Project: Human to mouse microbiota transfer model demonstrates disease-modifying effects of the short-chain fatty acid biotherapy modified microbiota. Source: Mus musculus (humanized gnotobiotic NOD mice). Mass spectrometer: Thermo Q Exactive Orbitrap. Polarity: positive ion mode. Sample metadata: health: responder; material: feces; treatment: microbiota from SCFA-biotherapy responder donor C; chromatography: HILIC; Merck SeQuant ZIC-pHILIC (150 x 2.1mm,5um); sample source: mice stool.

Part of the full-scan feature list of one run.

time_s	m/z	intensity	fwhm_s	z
1197	136.0971	4.0e6	35	1
1197	342.2105	1.6e6	16	-
1197	157.5972	1.0e6	22	-
1198	350.1714	1.0e6	24	-
1199	428.2151	1.6e6	26	-
1199	255.1458	1.2e6	17	-
1199	231.1709	1.1e6	21	-
1199	290.1507	1.1e6	30	-
1200	147.1131	3.4e6	24	-
1200	248.1428	1.3e6	27	-
1200	267.1345	1.1e6	27	-
1201	145.1201	4.2e6	18	-
1201	308.1974	1.3e6	44	-
1201	401.2399	1.0e6	18	-
1201	288.1711	1.0e6	31	-
1202	253.1750	1.7e6	17	-
1202	207.1135	1.4e6	33	1
1202	407.2297	1.1e6	36	-
1203	289.2321	1.6e6	16	-
1203	304.6307	1.0e6	10	-
1204	284.1976	1.1e6	22	-
1204	377.1972	1.0e6	23	-
1205	97.9914	3.5e6	42	-
1205	257.1616	1.1e6	19	-
1206	357.1785	3.5e6	55	1
1206	179.0926	1.8e6	17	-
1206	435.2606	1.5e6	24	-
1207	274.2130	4.9e6	16	1
1207	292.1872	2.1e6	18	1
1208	138.1119	1.9e6	16	-
1209	361.1970	1.4e6	25	-
1209	405.2502	1.1e6	20	1
1210	537.2454	1.9e6	15	-
1210	338.2074	1.8e6	29	-
1210	370.2333	1.8e6	21	-
1211	348.1921	3.1e6	25	-
1213	380.1818	3.6e6	21	-
1214	465.2714	4.2e6	14	1
1214	449.2400	3.5e6	22	-
1214	381.2499	1.1e6	16	-
1216	215.6553	3.3e6	15	2
1216	227.1505	1.2e6	16	-
1217	264.1712	3.2e6	24	-
1217	236.1499	2.8e6	17	-
1218	197.1291	5.5e6	27	-
1218	256.1658	2.4e6	24	-
1218	393.2212	2.0e6	28	-
1218	137.1076	1.6e6	30	-
1218	295.1659	1.4e6	38	-
1219	398.1909	2.4e6	8	-
1219	392.2176	1.3e6	16	-
1219	310.1890	1.2e6	8	-
1220	336.1921	2.1e6	28	1
1220	166.1079	1.8e6	30	-
1220	343.2058	1.7e6	29	-
1220	292.6529	1.6e6	11	-
1220	306.1815	1.3e6	25	-
1220	367.1865	1.1e6	27	-
1221	351.0866	1.6e6	15	-
1221	373.1745	1.5e6	31	-
1221	248.6352	1.2e6	19	-
1222	398.1932	3.0e6	18	-
1222	404.1345	2.8e6	15	1
1222	128.9537	1.2e6	122	-
1223	369.0970	2.7e6	16	-
1223	280.1661	2.6e6	15	-
1223	149.1076	1.7e6	40	-
1223	387.1077	1.4e6	18	-
1224	292.1515	4.9e6	16	-
1224	182.1292	1.4e6	23	-
1224	263.1609	1.2e6	23	-
1224	286.1765	1.1e6	25	-
1225	153.1298	3.3e6	13	-
1225	301.1759	1.9e6	24	-
1225	155.1181	1.6e6	22	-
1225	151.6527	1.4e6	7	-
1225	276.1704	1.3e6	18	-
1225	283.1849	1.1e6	21	-
1225	239.1589	2.9e6	9	-
1225	194.1182	2.4e6	178	-
1225	391.2343	2.3e6	21	-
1225	338.2220	1.5e6	12	-
1225	340.1394	1.4e6	27	-
1225	199.1810	1.3e6	14	-
1225	409.1972	1.3e6	11	-
1225	125.0382	1.2e6	208	-
1225	387.2493	1.2e6	113	-
1225	368.2177	1.1e6	7	-
1225	187.1447	1.0e6	17	-
1225	326.1710	1.0e6	11	-
1226	312.1917	4.2e6	24	1
1226	243.1705	4.2e6	15	-
1226	245.1865	2.1e6	14	-
1226	224.1762	1.5e6	19	-
1226	364.2449	1.0e6	10	-
1227	244.1783	3.1e6	14	-
1227	152.1044	1.5e6	12	-
1228	188.1763	2.4e6	288	-
1228	445.2414	2.3e6	16	-
1228	436.2566	1.0e6	13	-
